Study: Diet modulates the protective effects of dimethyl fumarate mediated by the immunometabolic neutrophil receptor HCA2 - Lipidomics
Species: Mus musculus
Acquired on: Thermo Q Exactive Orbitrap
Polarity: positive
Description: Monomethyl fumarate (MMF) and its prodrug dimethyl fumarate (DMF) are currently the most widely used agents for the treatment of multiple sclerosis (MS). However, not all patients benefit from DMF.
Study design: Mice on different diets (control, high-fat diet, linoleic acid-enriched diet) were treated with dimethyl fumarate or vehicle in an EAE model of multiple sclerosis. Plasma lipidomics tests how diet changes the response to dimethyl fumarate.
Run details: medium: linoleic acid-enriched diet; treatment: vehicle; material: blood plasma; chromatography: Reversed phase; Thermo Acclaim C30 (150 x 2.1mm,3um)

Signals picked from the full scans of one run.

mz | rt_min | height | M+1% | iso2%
792.548 | 8.32 | 2.6e6 | 53 | -
649.518 | 8.32 | 1.5e6 | - | -
1182.320 | 8.32 | 1.4e6 | - | -
1526.115 | 8.32 | 1.4e6 | - | -
850.594 | 8.32 | 1.3e6 | - | -
1653.091 | 8.32 | 1.2e6 | - | -
1537.095 | 8.32 | 1.1e6 | - | -
1584.101 | 8.37 | 1.0e7 | 69 | -
1610.105 | 8.37 | 6.3e6 | 76 | -
1550.110 | 8.37 | 5.4e6 | - | -
1231.830 | 8.37 | 5.1e6 | 49 | -
766.572 | 8.37 | 4.5e6 | 51 | -
1552.123 | 8.37 | 3.4e6 | - | -
844.517 | 8.37 | 2.6e6 | 77 | -
1507.115 | 8.37 | 2.4e6 | 51 | -
1220.339 | 8.37 | 2.2e6 | 113 | -
1207.328 | 8.37 | 2.1e6 | 74 | -
1611.612 | 8.37 | 2.0e6 | - | -
1482.107 | 8.37 | 1.4e6 | 108 | -
1984.353 | 8.37 | 1.0e6 | - | -
1459.119 | 8.44 | 7.6e6 | 91 | -
685.563 | 8.44 | 5.8e6 | - | -
1576.128 | 8.44 | 5.5e6 | 86 | -
1485.135 | 8.44 | 4.4e6 | - | -
716.555 | 8.44 | 4.0e6 | - | -
1624.117 | 8.44 | 3.7e6 | 74 | -
1988.897 | 8.44 | 2.3e6 | - | -
1585.614 | 8.44 | 2.1e6 | - | -
1936.393 | 8.44 | 1.9e6 | - | -
1962.898 | 8.44 | 1.9e6 | 97 | -
2001.900 | 8.44 | 1.6e6 | - | -
1233.341 | 8.44 | 1.5e6 | - | -
2314.665 | 8.44 | 1.5e6 | - | -
1219.333 | 8.44 | 9.3e5 | - | -
741.529 | 8.44 | 9.1e5 | - | -
1409.100 | 8.50 | 1.1e7 | 96 | -
1660.123 | 8.50 | 1.1e7 | 93 | 51
601.518 | 8.50 | 6.9e6 | - | -
1976.400 | 8.50 | 2.0e6 | - | -
1596.122 | 8.50 | 2.0e6 | 109 | -
1597.615 | 8.50 | 1.8e6 | 135 | -
1949.380 | 8.50 | 1.5e6 | 108 | -
2392.664 | 8.50 | 1.4e6 | - | -
1938.392 | 8.50 | 1.3e6 | - | -
1194.327 | 8.50 | 1.1e6 | - | -
1664.159 | 8.57 | 1.2e7 | 109 | 61
1534.073 | 8.57 | 7.6e6 | - | -
1558.131 | 8.57 | 4.4e6 | - | -
1463.080 | 8.57 | 2.2e6 | - | -
1605.092 | 8.57 | 1.9e6 | - | -
1628.085 | 8.57 | 1.2e6 | 98 | -
737.639 | 8.63 | 1.2e7 | - | -
599.502 | 8.63 | 1.1e7 | - | -
1560.091 | 8.63 | 1.0e7 | 101 | -
1400.824 | 8.63 | 5.5e6 | - | -
815.551 | 8.63 | 5.1e6 | - | -
858.598 | 8.68 | 1.1e7 | 59 | -
625.517 | 8.68 | 8.8e6 | 48 | -
732.498 | 8.68 | 7.9e6 | - | -
792.588 | 8.68 | 7.3e6 | 60 | -
826.595 | 8.68 | 5.3e6 | - | -
841.568 | 8.68 | 3.7e6 | - | -
2294.157 | 8.74 | 5.6e6 | - | -
1520.205 | 8.74 | 4.7e6 | - | -
1561.603 | 8.74 | 3.4e6 | - | -
1580.085 | 8.74 | 2.0e6 | - | -
1195.329 | 8.74 | 1.6e6 | - | -
1546.083 | 8.80 | 1.3e7 | 107 | 57
2332.165 | 8.80 | 7.4e6 | - | -
2334.183 | 8.80 | 5.5e6 | - | -
2343.669 | 8.80 | 5.2e6 | 184 | -
2343.163 | 8.80 | 4.8e6 | 108 | -
1941.896 | 8.80 | 4.7e6 | - | -
2317.668 | 8.80 | 4.0e6 | 106 | -
1184.339 | 8.80 | 2.9e6 | 130 | -
1952.384 | 8.80 | 2.8e6 | 158 | -
1606.101 | 8.80 | 2.7e6 | 84 | -
1586.609 | 8.80 | 2.3e6 | - | -
1936.873 | 8.80 | 1.3e6 | - | -
1526.124 | 8.87 | 1.0e7 | - | -
2369.680 | 8.87 | 8.4e6 | 91 | -
2357.675 | 8.87 | 8.0e6 | 80 | -
2357.177 | 8.87 | 7.2e6 | 81 | -
1967.906 | 8.87 | 7.1e6 | 99 | -
1968.408 | 8.87 | 6.5e6 | - | -
1966.396 | 8.87 | 5.7e6 | - | -
1575.114 | 8.87 | 5.6e6 | 115 | -
1977.395 | 8.87 | 4.3e6 | - | -
1577.126 | 8.87 | 4.2e6 | - | -
1954.395 | 8.87 | 4.0e6 | 130 | -
2367.671 | 8.87 | 3.6e6 | - | -
2305.666 | 8.87 | 2.7e6 | - | -
1612.126 | 8.93 | 1.2e7 | - | -
2332.675 | 8.93 | 3.8e6 | 150 | -
820.580 | 9.00 | 8.4e6 | 48 | -
2320.675 | 9.00 | 7.9e6 | - | -
1501.112 | 9.00 | 6.2e6 | - | -
2321.179 | 9.00 | 5.2e6 | - | -
2308.175 | 9.00 | 4.2e6 | - | -
601.519 | 9.05 | 1.1e7 | 40 | -
1908.412 | 9.05 | 1.0e7 | - | -
1906.406 | 9.05 | 1.0e7 | - | -
1921.422 | 9.05 | 9.0e6 | - | -
2300.201 | 9.05 | 8.5e6 | - | -
2287.697 | 9.05 | 8.4e6 | - | -
1908.913 | 9.05 | 8.3e6 | - | -
2284.686 | 9.05 | 3.3e6 | - | -
1516.971 | 9.11 | 1.1e7 | - | -
705.588 | 9.11 | 1.1e7 | 36 | -
2296.169 | 9.11 | 8.6e6 | 229 | -
1527.616 | 9.11 | 8.1e6 | 187 | -
2295.675 | 9.11 | 7.5e6 | - | -
379.027 | 9.11 | 7.4e6 | 40 | -
379.278 | 9.11 | 6.7e6 | - | -
878.575 | 9.11 | 4.9e6 | - | -
1148.336 | 9.11 | 3.3e6 | 157 | -
2322.184 | 9.17 | 1.3e7 | 149 | -
1540.622 | 9.17 | 1.2e7 | 42 | -
2321.686 | 9.17 | 1.1e7 | 173 | -
1538.608 | 9.17 | 1.1e7 | 57 | -
790.571 | 9.17 | 1.0e7 | 51 | -
2308.684 | 9.17 | 6.1e6 | 169 | -
2312.190 | 9.17 | 5.7e6 | - | -
1929.891 | 9.17 | 5.3e6 | 326 | -
1927.383 | 9.17 | 5.1e6 | - | -
1159.331 | 9.17 | 4.9e6 | 147 | -
1916.894 | 9.17 | 4.3e6 | 227 | -
796.522 | 9.17 | 3.7e6 | - | -
1559.116 | 9.17 | 3.3e6 | - | -
1933.912 | 9.17 | 3.2e6 | - | -
1934.426 | 9.17 | 3.0e6 | - | -
1935.892 | 9.17 | 2.9e6 | - | -
1939.887 | 9.17 | 2.4e6 | 134 | -
1551.621 | 9.24 | 1.3e7 | 98 | -
858.597 | 9.24 | 1.1e7 | - | -
1529.134 | 9.24 | 9.3e6 | - | -
2335.194 | 9.24 | 8.4e6 | 163 | -
1942.903 | 9.24 | 7.9e6 | 215 | -
1172.339 | 9.24 | 7.1e6 | 172 | -
2348.202 | 9.24 | 7.1e6 | 144 | -
2334.696 | 9.24 | 6.6e6 | 208 | -
1584.122 | 9.24 | 6.0e6 | - | -
1581.612 | 9.24 | 5.4e6 | 202 | -
2326.703 | 9.24 | 5.4e6 | - | -
1568.598 | 9.24 | 4.4e6 | - | -
1563.621 | 9.24 | 4.4e6 | - | -
1948.392 | 9.24 | 3.5e6 | 63 | -
651.532 | 9.24 | 3.4e6 | - | -
1935.390 | 9.24 | 3.4e6 | - | -
1922.400 | 9.24 | 3.1e6 | - | -
826.597 | 9.24 | 2.5e6 | - | -
2340.182 | 9.24 | 1.9e6 | - | -
1956.918 | 9.30 | 1.3e7 | 59 | -
833.588 | 9.30 | 1.1e7 | - | -
1577.135 | 9.30 | 1.0e7 | 97 | -
2349.704 | 9.30 | 9.2e6 | 56 | -
1969.925 | 9.30 | 8.3e6 | 56 | -
1186.349 | 9.30 | 7.4e6 | - | -
1566.638 | 9.30 | 7.4e6 | - | -
1579.151 | 9.30 | 5.5e6 | - | -
1970.435 | 9.30 | 5.4e6 | - | -
1590.647 | 9.30 | 4.5e6 | - | -
2338.190 | 9.30 | 4.3e6 | - | -
1198.355 | 9.30 | 3.0e6 | - | -
1981.929 | 9.30 | 2.8e6 | - | -
1550.114 | 9.37 | 1.3e7 | 119 | 96
854.573 | 9.37 | 1.2e7 | 46 | -
1621.119 | 9.37 | 8.3e6 | 87 | 50
846.596 | 9.37 | 3.8e6 | - | -
1574.114 | 9.37 | 2.0e6 | - | -
717.591 | 9.41 | 8.2e6 | 47 | -
842.627 | 9.41 | 7.5e6 | 63 | -
690.542 | 9.41 | 5.1e6 | - | -
1559.172 | 9.48 | 1.1e7 | 121 | -
1533.158 | 9.48 | 8.8e6 | - | -
1535.169 | 9.48 | 7.4e6 | - | -
604.538 | 9.48 | 4.2e6 | - | -
2372.712 | 9.48 | 2.6e6 | - | -
575.502 | 9.53 | 8.9e6 | 43 | -
1614.143 | 9.53 | 7.1e6 | 89 | -
754.545 | 9.53 | 4.6e6 | 33 | -
1600.163 | 9.53 | 4.3e6 | 63 | -
1504.133 | 9.53 | 3.7e6 | 77 | -
751.600 | 9.53 | 3.4e6 | - | -
784.644 | 9.60 | 1.1e7 | - | -
1587.205 | 9.60 | 1.1e7 | 92 | 49
1555.150 | 9.60 | 1.0e7 | - | -
1499.174 | 9.60 | 1.0e7 | 75 | -
1576.164 | 9.60 | 7.7e6 | 92 | -
784.682 | 9.60 | 6.3e6 | 50 | -
1646.119 | 9.60 | 5.5e6 | 75 | -
2480.721 | 9.60 | 3.0e6 | 52 | -
716.557 | 9.60 | 2.6e6 | 41 | -
1603.077 | 9.60 | 2.1e6 | - | -
909.545 | 9.66 | 1.0e7 | 47 | -
742.537 | 9.66 | 9.5e6 | 44 | -
1550.151 | 9.66 | 6.8e6 | 78 | -
1693.121 | 9.66 | 4.9e6 | 115 | -
1721.152 | 9.66 | 4.8e6 | 104 | -
1633.123 | 9.66 | 4.2e6 | 106 | 32
784.704 | 9.66 | 2.6e6 | 72 | -
602.521 | 9.66 | 2.4e6 | - | -
802.592 | 9.66 | 1.6e6 | - | -
814.609 | 9.73 | 4.2e6 | - | -
1476.134 | 9.73 | 3.0e6 | 79 | -
1668.197 | 9.73 | 3.0e6 | - | -
1719.137 | 9.73 | 2.6e6 | 90 | -
1503.155 | 9.73 | 2.4e6 | - | -
1580.162 | 9.78 | 8.8e6 | 82 | 96
1606.178 | 9.78 | 7.0e6 | 76 | -
774.545 | 9.78 | 3.2e6 | - | -
1630.181 | 9.78 | 2.3e6 | - | -
1666.176 | 9.78 | 2.0e6 | - | -
2021.450 | 9.78 | 1.4e6 | - | -
1716.107 | 9.78 | 1.4e6 | - | -
1996.946 | 9.78 | 9.3e5 | - | -
807.634 | 9.85 | 6.7e6 | - | -
1648.142 | 9.85 | 3.6e6 | - | -
1211.362 | 9.85 | 2.8e6 | 122 | -
1603.652 | 9.85 | 2.0e6 | 215 | -
828.610 | 9.85 | 1.5e6 | 79 | -
1225.377 | 9.85 | 1.5e6 | - | -
1684.140 | 9.85 | 1.3e6 | 88 | -
2008.946 | 9.85 | 1.3e6 | - | -
1653.628 | 9.85 | 7.9e5 | - | -
880.591 | 9.90 | 1.1e7 | 47 | -
818.566 | 9.90 | 6.7e6 | 50 | -
804.611 | 9.90 | 6.2e6 | 56 | -
863.563 | 9.90 | 3.8e6 | 58 | -
885.546 | 9.90 | 3.2e6 | 63 | -
1564.124 | 9.90 | 3.0e6 | - | -
1670.120 | 9.90 | 2.1e6 | - | -
714.541 | 9.90 | 1.1e6 | - | -
848.557 | 9.90 | 1.1e6 | - | -
788.557 | 9.90 | 8.9e5 | - | -
780.552 | 9.96 | 1.2e7 | - | -
1469.013 | 9.96 | 1.1e7 | 89 | 58
1197.880 | 9.96 | 1.0e7 | - | -
570.547 | 9.96 | 8.7e6 | - | -
1447.031 | 9.96 | 5.9e6 | 100 | 53
900.570 | 9.96 | 3.5e6 | 52 | -
844.583 | 9.96 | 1.7e6 | - | -
1495.142 | 9.96 | 1.6e6 | - | -
766.538 | 10.01 | 1.3e7 | 48 | -
711.566 | 10.01 | 1.2e7 | 46 | -
723.510 | 10.01 | 9.8e6 | - | -
750.544 | 10.01 | 6.6e6 | 45 | -
625.519 | 10.01 | 3.7e6 | - | -
1457.013 | 10.01 | 3.0e6 | - | -
651.535 | 10.01 | 2.7e6 | - | -
740.557 | 10.01 | 2.6e6 | 49 | -
804.553 | 10.01 | 2.3e6 | 58 | -
942.541 | 10.01 | 8.1e5 | - | -
820.581 | 10.06 | 3.4e6 | - | -
862.555 | 10.06 | 2.2e6 | - | -
609.523 | 10.06 | 1.7e6 | - | -
1551.126 | 10.06 | 1.1e6 | - | -
874.555 | 10.12 | 5.6e6 | 48 | 19
1562.190 | 10.12 | 4.0e6 | - | -
615.534 | 10.12 | 3.9e6 | - | -
1527.156 | 10.12 | 1.8e6 | - | -
1590.647 | 10.16 | 8.3e6 | 80 | 67
1574.153 | 10.16 | 5.8e6 | 106 | 82
1508.103 | 10.16 | 5.8e6 | - | -
1198.357 | 10.16 | 4.8e6 | 147 | -
1600.163 | 10.16 | 4.8e6 | 101 | 87
2373.724 | 10.16 | 4.7e6 | 191 | -
1604.177 | 10.16 | 4.6e6 | 83 | -
1976.443 | 10.16 | 4.4e6 | - | -
1987.948 | 10.16 | 4.4e6 | - | -
1192.366 | 10.16 | 2.5e6 | - | -
822.540 | 10.16 | 2.4e6 | 64 | -
1204.372 | 10.16 | 2.4e6 | - | -
2362.732 | 10.16 | 2.2e6 | - | -
1597.660 | 10.16 | 2.2e6 | - | -
1970.439 | 10.16 | 1.9e6 | 173 | -
792.550 | 10.16 | 1.5e6 | - | -
1658.137 | 10.16 | 1.5e6 | 152 | -
1625.643 | 10.16 | 1.4e6 | - | -
724.527 | 10.23 | 1.0e7 | - | -
1603.655 | 10.23 | 7.8e6 | 80 | 51
1579.655 | 10.23 | 7.7e6 | 63 | -
1982.439 | 10.23 | 7.1e6 | 126 | -
2387.733 | 10.23 | 6.5e6 | 93 | 43
2375.230 | 10.23 | 5.7e6 | 48 | -
2399.731 | 10.23 | 4.3e6 | 152 | -
1211.865 | 10.23 | 3.9e6 | 86 | -
1994.939 | 10.23 | 3.6e6 | 195 | -
1534.121 | 10.23 | 3.5e6 | 102 | -
1974.449 | 10.23 | 3.3e6 | - | -
2377.743 | 10.23 | 3.1e6 | 95 | -
577.520 | 10.23 | 2.7e6 | - | -
1187.359 | 10.23 | 2.5e6 | 154 | -
2405.747 | 10.23 | 2.5e6 | - | -
2386.726 | 10.23 | 2.3e6 | - | -
2002.953 | 10.23 | 2.0e6 | - | -
2015.942 | 10.23 | 1.6e6 | - | -
1964.940 | 10.23 | 1.6e6 | - | -
2014.450 | 10.23 | 1.6e6 | - | -
2017.435 | 10.23 | 1.6e6 | - | -
1616.158 | 10.30 | 1.2e7 | 108 | -
1629.167 | 10.30 | 7.1e6 | - | -
1606.179 | 10.30 | 7.0e6 | 67 | 54
1629.663 | 10.30 | 6.8e6 | - | -
2426.746 | 10.30 | 5.0e6 | - | -
2021.954 | 10.30 | 4.6e6 | - | -
1616.659 | 10.30 | 4.5e6 | 289 | -
2402.746 | 10.30 | 4.2e6 | - | -
1224.367 | 10.30 | 4.0e6 | - | -
2010.454 | 10.30 | 3.9e6 | - | -
2020.444 | 10.30 | 3.8e6 | 145 | -
2023.957 | 10.30 | 3.4e6 | - | -
2400.239 | 10.30 | 3.4e6 | 193 | -
1615.146 | 10.30 | 3.3e6 | 111 | -
2007.445 | 10.30 | 3.3e6 | 134 | -
2412.738 | 10.30 | 3.2e6 | 132 | -
2010.960 | 10.30 | 2.6e6 | - | -
2408.738 | 10.30 | 1.3e6 | - | -
1642.169 | 10.36 | 1.2e7 | 71 | -
810.521 | 10.36 | 5.7e6 | 47 | -
810.538 | 10.36 | 4.9e6 | - | -
1567.141 | 10.40 | 8.3e6 | - | -
906.604 | 10.40 | 7.4e6 | - | -
792.588 | 10.40 | 6.1e6 | - | -
804.612 | 10.40 | 5.0e6 | - | -
820.619 | 10.40 | 4.8e6 | 63 | -
1528.169 | 10.40 | 3.5e6 | 103 | -
1960.452 | 10.40 | 3.2e6 | - | -
627.535 | 10.47 | 1.2e7 | 42 | -
1649.151 | 10.47 | 7.4e6 | 77 | 48
1531.164 | 10.47 | 6.2e6 | 133 | -
1454.871 | 10.47 | 6.1e6 | - | -
2340.231 | 10.47 | 5.3e6 | - | -
1542.648 | 10.47 | 5.1e6 | - | -
843.583 | 10.47 | 4.5e6 | - | -
1673.152 | 10.47 | 4.1e6 | 114 | -
2326.726 | 10.47 | 3.0e6 | - | -
1586.136 | 10.54 | 8.5e6 | 103 | -
1899.951 | 10.54 | 8.2e6 | 214 | -
1519.960 | 10.54 | 7.0e6 | - | -
2301.725 | 10.54 | 6.7e6 | - | -
1922.432 | 10.54 | 6.0e6 | - | -
760.801 | 10.54 | 4.9e6 | - | -
380.035 | 10.54 | 4.0e6 | - | -
2290.728 | 10.54 | 3.6e6 | - | -
380.286 | 10.54 | 3.5e6 | - | -
1162.855 | 10.54 | 3.0e6 | - | -
2293.243 | 10.60 | 1.1e7 | 144 | -
760.698 | 10.60 | 9.7e6 | - | -
1911.441 | 10.60 | 9.1e6 | 118 | -
2304.231 | 10.60 | 9.0e6 | 164 | -
760.453 | 10.60 | 6.3e6 | - | -
1923.941 | 10.60 | 6.1e6 | 140 | -
1151.869 | 10.60 | 5.2e6 | - | -
771.572 | 10.60 | 2.4e6 | - | -
2307.757 | 10.67 | 1.3e7 | - | -
2316.233 | 10.67 | 1.2e7 | 76 | 56
2327.736 | 10.67 | 6.3e6 | 212 | -
1558.176 | 10.67 | 6.3e6 | - | -
1935.440 | 10.67 | 6.1e6 | 85 | -
1935.943 | 10.67 | 6.0e6 | 109 | 101
824.614 | 10.67 | 4.1e6 | 45 | -
2314.726 | 10.67 | 3.2e6 | - | -
798.541 | 10.67 | 1.7e6 | - | -
2353.746 | 10.72 | 1.2e7 | 64 | 73
2328.237 | 10.72 | 7.8e6 | 172 | -
2331.756 | 10.72 | 7.5e6 | 60 | -
1949.453 | 10.72 | 7.3e6 | 65 | -
1948.949 | 10.72 | 6.8e6 | - | -
1938.459 | 10.72 | 5.7e6 | - | -
1556.658 | 10.72 | 4.5e6 | - | -
1568.659 | 10.72 | 3.6e6 | - | -
2379.766 | 10.76 | 1.1e7 | - | -
1592.159 | 10.76 | 1.1e7 | 123 | -
2381.777 | 10.76 | 9.5e6 | - | -
783.638 | 10.76 | 8.6e6 | 39 | -
2391.261 | 10.76 | 7.3e6 | - | -
1974.972 | 10.76 | 7.0e6 | - | -
1985.956 | 10.76 | 5.7e6 | 96 | -
1986.459 | 10.76 | 5.6e6 | - | -
2377.744 | 10.76 | 5.0e6 | 148 | -
2368.268 | 10.76 | 4.9e6 | - | -
2378.251 | 10.76 | 4.9e6 | 153 | -
1998.961 | 10.76 | 4.7e6 | - | -
1593.664 | 10.76 | 2.9e6 | - | -
819.583 | 10.76 | 2.8e6 | 56 | -
1481.892 | 10.76 | 2.2e6 | - | -
1562.137 | 10.76 | 1.9e6 | - | -
1200.874 | 10.76 | 1.8e6 | - | -
2416.770 | 10.83 | 1.1e7 | 88 | 60
2405.779 | 10.83 | 9.1e6 | 85 | 69
2416.265 | 10.83 | 9.0e6 | 86 | 81
757.624 | 10.83 | 8.7e6 | 41 | -
603.535 | 10.83 | 8.4e6 | - | -
2405.272 | 10.83 | 6.9e6 | 94 | -
2402.758 | 10.83 | 6.7e6 | 133 | -
2000.980 | 10.83 | 6.6e6 | 121 | -
2000.475 | 10.83 | 6.5e6 | 123 | 67
792.557 | 10.83 | 6.0e6 | 56 | -
604.537 | 10.83 | 5.3e6 | - | -
